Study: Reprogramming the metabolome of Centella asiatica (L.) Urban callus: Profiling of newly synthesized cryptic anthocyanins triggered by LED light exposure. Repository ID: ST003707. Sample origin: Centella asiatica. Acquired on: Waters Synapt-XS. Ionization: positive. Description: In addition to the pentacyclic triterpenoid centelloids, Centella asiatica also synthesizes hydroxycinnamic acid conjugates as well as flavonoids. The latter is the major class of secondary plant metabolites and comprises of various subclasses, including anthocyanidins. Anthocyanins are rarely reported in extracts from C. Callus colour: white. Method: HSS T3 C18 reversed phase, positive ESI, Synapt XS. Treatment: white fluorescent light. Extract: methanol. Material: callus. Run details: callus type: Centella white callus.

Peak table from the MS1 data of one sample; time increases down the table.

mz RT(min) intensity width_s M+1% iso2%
478.202 1.01 2.6e3 2 - -
442.231 1.01 2.4e3 1 - -
219.116 1.01 1.8e3 2 - -
277.127 1.01 1.4e3 2 - -
622.310 1.01 2.5e3 2 - -
291.154 1.01 1.6e3 2 18 -
258.167 1.01 1.2e3 2 - -
348.101 1.01 8.2e2 3 - -
229.138 1.01 7.7e2 2 - -
460.244 1.02 6.8e4 2 17 3
174.103 1.02 2.8e3 2 12 -
384.183 1.02 1.5e3 2 19 8
146.106 1.02 1.2e3 2 - -
205.136 1.02 1.1e3 2 - -
349.167 1.02 8.9e2 2 22 -
203.121 1.02 8.3e2 2 - -
707.282 1.03 8.7e2 4 - -
305.054 1.03 1.4e3 2 - -
194.134 1.04 9.5e2 4 - -
381.113 1.04 6.8e4 4 11 6
365.139 1.04 1.9e4 4 11 3
360.182 1.04 1.4e4 10 12 -
235.139 1.04 1.3e4 3 12 2
147.090 1.04 1.1e3 8 - -
284.123 1.04 7.7e2 3 - -
332.163 1.05 8.2e2 4 25 -
432.210 1.05 9.2e2 7 22 -
490.222 1.05 8.2e2 5 25 -
192.121 1.05 7.7e2 6 - -
525.211 1.05 7.0e2 3 - -
175.134 1.06 5.3e3 10 - -
219.047 1.06 1.4e3 4 - -
533.203 1.06 8.0e2 9 - -
219.045 1.07 1.5e3 6 - -
362.129 1.07 9.1e2 10 24 -
354.139 1.07 7.9e2 8 42 -
279.118 1.07 7.2e2 8 - -
203.071 1.10 7.9e2 8 - -
233.134 1.11 5.8e3 4 10 -
309.120 1.12 1.2e3 5 - -
308.118 1.14 1.1e4 5 - -
172.076 1.20 1.1e4 3 7 -
190.088 1.20 2.2e3 2 - -
192.109 1.24 7.0e2 3 - -
174.102 1.26 9.5e2 9 - -
438.012 1.27 9.3e2 6 34 -
210.080 1.28 1.2e4 6 7 2
215.035 1.28 7.9e3 5 7 -
407.074 1.28 1.5e3 6 - -
231.011 1.28 1.3e4 6 7 9
348.101 1.28 8.0e2 7 - -
193.051 1.29 1.8e3 6 - -
308.047 1.30 7.5e2 6 32 -
310.141 1.30 4.4e3 3 - -
158.100 1.34 9.4e2 3 - -
158.097 1.36 1.1e3 5 - -
284.123 1.40 1.0e3 3 - -
172.076 1.40 8.3e3 2 8 -
348.100 1.40 2.3e3 1 12 -
190.088 1.40 1.6e3 2 - -
175.124 1.42 1.9e4 2 10 1
308.118 1.42 1.1e4 2 11 -
210.081 1.42 7.7e3 4 7 -
158.095 1.42 4.4e3 1 7 -
215.036 1.42 3.6e3 4 - -
150.071 1.42 3.2e3 1 7 -
349.165 1.42 7.4e2 2 - -
438.011 1.42 7.2e2 7 42 -
197.065 1.42 7.0e2 1 - -
233.134 1.42 8.3e3 2 11 -
193.052 1.42 1.2e3 4 - -
148.056 1.50 5.4e3 3 7 5
158.105 1.51 1.0e3 7 - -
279.118 1.56 1.3e3 23 - -
438.012 1.56 8.2e2 6 - -
409.056 1.59 8.0e2 15 12 -
193.052 1.59 1.2e3 8 - -
409.059 1.62 7.0e2 5 - -
308.118 1.62 7.4e3 5 11 5
233.134 1.66 5.3e3 5 10 -
259.116 1.68 9.0e2 3 - -
322.106 1.68 7.2e2 4 19 -
233.134 1.77 4.5e3 8 13 -
524.244 1.93 1.6e3 9 - -
182.098 1.94 1.7e4 7 10 -
165.070 1.94 2.1e3 6 10 -
158.107 2.04 1.2e3 6 - -
162.073 2.09 2.8e3 11 8 7
279.118 2.20 1.4e3 19 - -
332.163 2.28 1.6e3 7 18 -
279.117 2.43 1.3e3 7 - -
235.139 2.61 1.1e4 7 12 2
332.163 2.62 1.2e3 5 - -
279.118 2.69 1.3e3 2 - -
340.226 2.71 2.5e3 6 - -
226.149 2.88 2.7e3 9 13 -
247.080 2.88 7.9e2 12 - -
231.105 2.89 2.9e3 10 10 -
228.096 2.91 8.2e2 3 - -
263.093 2.99 8.8e2 8 - -
237.108 3.08 7.3e2 5 - -
241.175 3.10 8.4e2 2 - -
241.176 3.22 1.2e3 18 - -
221.112 3.23 8.9e2 5 - -
212.121 3.31 1.1e3 3 - -
226.175 3.33 3.0e3 3 14 -
185.109 3.38 9.6e2 3 - -
184.077 3.48 1.2e3 2 - -
160.122 3.49 2.3e3 3 - -
284.125 3.49 1.1e3 3 19 -
176.107 3.49 2.0e3 2 - -
328.154 3.49 1.2e3 2 - -
268.127 3.50 5.5e3 3 13 -
185.109 3.50 1.0e3 3 - -
209.147 3.51 2.9e3 2 12 -
226.176 3.51 2.9e4 2 12 1
334.189 3.51 1.6e3 3 17 -
422.250 3.51 7.0e2 3 18 -
212.122 3.51 2.3e3 2 12 -
195.094 3.51 9.9e2 2 - -
234.117 3.51 9.8e2 2 - -
362.117 3.51 8.2e2 2 22 -
247.150 3.51 6.9e2 2 - -
294.182 3.52 9.0e2 3 - -
426.199 3.52 7.7e2 2 19 -
255.186 3.57 1.3e3 10 - -
254.184 3.60 1.1e4 8 - -
155.095 3.61 1.2e3 8 - -
224.148 4.19 7.3e2 8 - -
254.184 4.48 5.3e3 4 13 -
270.178 4.58 1.4e3 7 - -
253.150 4.60 7.5e2 7 19 -
275.134 4.61 2.8e3 7 13 -
344.128 4.68 3.1e3 3 14 5
374.141 4.70 3.2e3 4 - -
251.173 4.78 1.1e3 3 20 -
418.244 4.81 9.5e2 4 23 -
166.101 4.83 1.3e5 9 8 -
460.222 4.84 8.0e2 7 - -
120.090 4.84 2.1e3 8 - -
168.106 4.84 7.9e2 9 - -
149.073 4.86 7.7e2 6 - -
372.275 4.88 7.5e2 4 - -
254.183 4.88 6.6e4 4 11 1
371.272 4.89 2.9e3 5 - -
195.130 4.90 2.2e3 4 16 -
251.172 4.91 8.9e2 3 - -
347.175 5.07 1.9e3 4 15 -
245.116 5.07 1.1e3 4 - -
298.141 5.08 8.8e2 3 - -
281.175 5.10 7.4e2 3 21 -
256.199 5.14 9.0e2 3 16 -
418.172 5.16 3.3e3 5 21 4
199.126 5.26 1.5e3 3 16 -
342.169 5.40 2.3e3 5 - -
322.157 5.45 2.8e3 2 17 -
169.112 5.53 4.7e3 5 11 -
347.128 5.54 1.0e3 13 22 -
308.161 5.58 8.0e2 4 15 -
391.122 5.66 8.1e2 6 - -
245.117 5.73 2.6e3 4 13 -
181.113 5.74 7.0e2 5 - -
606.279 5.77 1.1e3 4 21 -
611.234 5.78 4.1e3 9 21 -
215.122 5.81 1.2e3 5 - -
361.192 5.83 9.6e2 4 20 -
209.111 5.83 7.9e2 6 - -
357.245 5.85 3.8e3 4 14 4
313.160 5.89 3.4e3 12 20 -
386.179 5.89 1.3e3 3 21 5
543.222 5.90 4.2e3 10 - -
462.137 5.90 8.8e2 9 - -
312.156 5.91 3.1e4 11 - -
227.124 5.91 2.5e4 9 11 1
453.238 5.91 5.2e3 6 23 -
608.226 5.91 1.0e3 11 - -
927.297 5.92 7.4e2 9 - -
277.116 5.93 3.6e3 10 - -
544.221 5.93 1.0e3 3 - -
907.332 5.93 8.0e2 8 34 -
317.112 5.94 1.8e4 12 11 -
443.122 5.94 1.7e3 7 - -
356.181 5.94 1.4e3 10 - -
479.146 5.94 1.4e4 6 17 5
220.137 5.94 9.7e3 5 - -
461.135 5.94 4.5e3 6 - -
333.088 5.94 2.5e3 13 - -
339.101 5.94 1.2e3 7 14 -
936.286 5.94 8.4e2 5 - -
231.071 5.95 1.2e4 11 11 2
497.158 5.95 1.2e4 6 18 5
249.083 5.95 5.6e3 11 11 -
357.113 5.95 2.1e3 9 19 -
290.113 5.95 1.5e3 10 - -
213.058 5.95 1.5e3 10 - -
521.245 5.95 5.1e3 8 20 5
525.192 5.95 1.7e3 6 26 7
589.251 5.95 8.8e2 5 - -
206.063 5.96 1.7e3 6 15 -
221.141 5.96 9.1e2 5 - -
475.221 5.96 7.8e2 3 - -
162.073 5.97 1.1e3 5 - -
247.188 6.00 1.1e3 2 - -
201.141 6.04 9.5e2 3 - -
247.151 6.13 1.2e3 5 12 -
357.244 6.13 1.6e3 3 18 -
385.253 6.26 1.3e3 3 - -
188.087 6.29 2.5e4 4 - -
205.116 6.29 3.6e4 4 11 1
228.154 6.29 8.1e2 4 - -
189.091 6.30 2.5e3 4 - -
472.181 6.31 1.3e3 3 28 -
543.269 6.32 2.6e4 3 22 4
377.118 6.37 1.8e3 5 16 13
339.159 6.37 5.7e3 5 15 -
321.146 6.37 7.6e3 6 18 5
356.187 6.37 5.1e3 6 15 -
231.071 6.37 5.0e3 5 10 -
249.083 6.37 2.4e3 5 - -
362.146 6.37 1.9e3 5 23 -
181.102 6.37 8.3e2 5 - -
303.135 6.38 1.2e4 5 14 -
285.123 6.38 8.9e2 4 - -
361.142 6.39 1.7e4 4 - -
329.212 6.46 9.2e2 7 - -
454.235 6.49 1.5e3 4 22 -
163.054 6.49 1.2e3 4 - -
355.134 6.50 2.1e3 5 - -
392.183 6.50 1.3e3 4 21 -
215.159 6.51 1.0e4 3 10 -
408.166 6.52 2.4e3 2 18 6
197.146 6.52 1.0e3 3 - -
247.136 6.55 8.8e2 2 - -
229.139 6.58 2.1e3 3 - -
361.142 6.59 1.6e4 6 - -
304.139 6.59 2.0e3 5 - -
377.118 6.59 2.0e3 6 - -
400.216 6.59 8.2e2 6 - -
199.115 6.59 7.3e2 5 - -
181.102 6.59 9.6e2 4 13 -
356.187 6.60 1.4e4 6 13 3
321.146 6.60 9.1e3 5 14 3
231.071 6.60 6.1e3 5 12 3
339.159 6.60 5.4e3 5 14 3
249.083 6.60 2.9e3 5 - -
362.147 6.60 2.1e3 6 20 -
285.122 6.60 1.0e3 5 20 -
303.135 6.61 1.5e4 5 - -
677.312 6.61 1.3e3 4 28 -
261.115 6.62 1.6e3 3 - -
261.146 6.64 2.0e3 3 14 -
228.156 6.67 7.7e2 3 - -
502.194 6.69 8.0e2 3 - -
428.180 6.70 1.1e3 4 20 -
408.166 6.71 2.9e4 2 17 3
474.149 6.78 9.7e2 4 - -
361.143 6.83 4.9e3 4 15 5
303.134 6.84 5.0e3 4 14 -
356.187 6.84 3.4e3 3 13 -
321.147 6.84 2.7e3 3 - -
195.131 6.84 1.1e3 3 - -
231.070 6.84 9.4e2 4 15 -
377.117 6.84 7.7e2 5 14 14
392.136 6.86 1.0e3 3 - -
502.241 6.86 8.1e2 3 24 14
298.124 6.86 3.0e3 2 14 9
237.145 6.87 1.6e3 3 17 -
261.167 6.90 2.7e3 3 10 -
283.190 6.92 1.7e3 3 17 -
265.179 6.93 1.2e3 2 18 -
394.171 7.00 2.6e3 4 - -
359.129 7.00 9.4e2 3 21 -
399.126 7.00 1.6e3 4 18 -
419.156 7.05 6.9e2 3 - -
436.184 7.06 1.3e3 3 - -
441.141 7.06 2.1e3 3 - -
660.230 7.09 1.3e3 3 38 -
190.067 7.10 1.1e3 3 - -
502.241 7.11 1.5e3 3 31 10
325.120 7.15 1.8e3 22 19 -
287.117 7.17 7.1e2 3 - -
426.237 7.18 2.0e3 3 22 -
447.180 7.18 8.4e2 3 - -
697.224 7.20 2.6e3 6 28 10
399.126 7.20 8.5e2 3 - -
394.170 7.21 1.0e3 3 15 -
361.170 7.22 1.6e3 2 21 -
217.117 7.23 1.7e3 3 19 -
350.202 7.25 1.6e3 3 - -
401.142 7.26 9.0e2 4 - -
229.138 7.26 1.4e3 4 18 -
295.155 7.28 2.7e3 3 14 5
259.131 7.28 7.5e2 2 23 -
195.131 7.30 1.5e3 3 - -
180.118 7.32 7.1e2 3 - -
303.112 7.34 1.7e3 3 15 -
465.182 7.35 8.0e2 2 - -
261.147 7.35 3.2e3 3 15 -
363.106 7.37 7.3e2 4 13 -
358.148 7.37 7.2e2 3 - -
326.174 7.40 1.5e3 3 - -
331.129 7.40 1.0e3 3 - -
451.155 7.42 8.4e2 7 - -
449.149 7.44 2.5e4 5 - -
287.081 7.44 2.2e3 3 17 -
450.152 7.45 5.1e3 5 - -
355.135 7.47 3.3e4 3 13 3
163.054 7.47 7.0e3 3 10 -
377.118 7.47 1.5e3 3 - -
441.144 7.48 9.5e2 2 21 -
401.141 7.53 3.4e3 4 - -
396.186 7.53 2.2e3 4 18 -
261.147 7.55 8.1e3 3 15 -
302.176 7.56 1.5e3 3 - -
391.124 7.56 6.9e2 3 25 -
280.107 7.58 4.7e3 3 15 -
213.143 7.59 1.1e3 2 - -
231.134 7.61 1.6e3 2 15 -
279.161 7.61 9.5e2 2 - -
586.211 7.64 7.1e2 3 - -
388.219 7.69 8.9e2 3 25 -
229.175 7.70 3.0e3 3 12 -
279.119 7.71 1.4e3 40 - -
509.222 7.72 2.8e3 3 25 -
197.147 7.74 5.8e3 2 11 -
363.103 7.74 1.3e3 4 - -
177.071 7.75 1.2e3 4 19 -
398.144 7.75 1.1e3 4 - -
195.082 7.75 9.2e2 4 - -
243.155 7.76 1.5e3 3 - -
339.196 7.77 2.2e3 2 19 -
364.156 7.77 1.2e3 3 - -
391.242 7.77 8.6e2 2 - -
326.175 7.77 1.2e3 2 - -
331.129 7.77 6.9e2 2 19 -
433.155 7.80 1.8e3 4 25 -
367.193 7.80 9.6e2 3 22 -
516.258 7.80 7.0e2 2 - -
389.175 7.80 9.7e2 3 17 -
229.175 7.81 1.7e3 3 14 -
227.160 7.84 7.6e2 2 - -
302.141 7.85 7.6e2 3 23 -
197.147 7.86 1.0e4 2 12 2
536.160 7.88 2.7e3 8 - -
243.156 7.88 1.6e3 3 10 -
535.156 7.89 1.2e4 8 - -
713.222 7.91 1.4e3 3 25 -
553.169 7.93 4.2e3 3 23 7
229.120 7.96 1.7e3 3 16 -
410.145 7.98 7.0e2 3 - -
463.165 7.99 2.8e3 5 25 -
227.159 8.01 4.2e3 2 13 6
447.180 8.01 3.6e3 2 23 6
365.166 8.04 1.1e3 3 - -
263.163 8.08 7.6e2 3 25 -
447.180 8.10 2.0e3 3 26 7
287.082 8.12 8.3e2 3 27 -
516.258 8.13 9.8e2 3 31 12
535.158 8.14 2.2e5 5 20 3
553.168 8.14 1.4e3 6 - -
310.120 8.15 2.0e3 3 - -
538.164 8.15 1.1e3 5 - -
287.080 8.17 1.2e3 5 18 -
245.208 8.22 1.5e3 2 17 -
429.142 8.23 1.6e3 3 26 6
344.259 8.23 7.4e2 2 - -
411.128 8.23 8.9e2 3 31 -
229.121 8.24 1.6e3 3 18 -
506.232 8.25 9.0e2 3 26 -
559.159 8.26 2.1e3 3 23 7
423.218 8.28 3.5e3 2 20 -
445.202 8.28 1.7e3 3 - -
293.142 8.28 1.4e3 3 19 -
281.174 8.28 8.8e2 3 - -
447.182 8.29 1.5e3 2 19 -
337.123 8.30 3.7e3 3 16 5
163.053 8.30 1.0e3 2 - -
481.175 8.31 3.0e3 2 20 5
193.103 8.31 1.8e3 3 - -
476.219 8.31 2.1e3 2 22 7
166.102 8.32 7.5e2 3 - -
305.129 8.32 1.6e3 2 19 -
446.206 8.37 2.2e3 2 17 5
451.163 8.38 2.0e3 2 22 -
163.091 8.38 9.7e2 2 - -
411.164 8.38 7.1e2 2 22 -
549.175 8.41 7.2e2 5 - -
740.294 8.42 7.0e2 4 - -
519.159 8.45 8.1e3 4 25 5
537.170 8.45 1.3e3 3 28 8
536.161 8.46 9.5e2 6 - -
681.262 8.46 7.3e2 3 25 9
384.128 8.48 2.5e3 3 18 -
389.082 8.48 9.3e2 3 - -
181.065 8.48 1.8e3 3 - -
163.053 8.48 1.2e3 3 - -
209.148 8.50 1.5e3 2 13 -
462.202 8.51 1.0e3 2 23 -
467.156 8.51 7.0e2 3 - -
579.188 8.55 1.5e3 12 - -
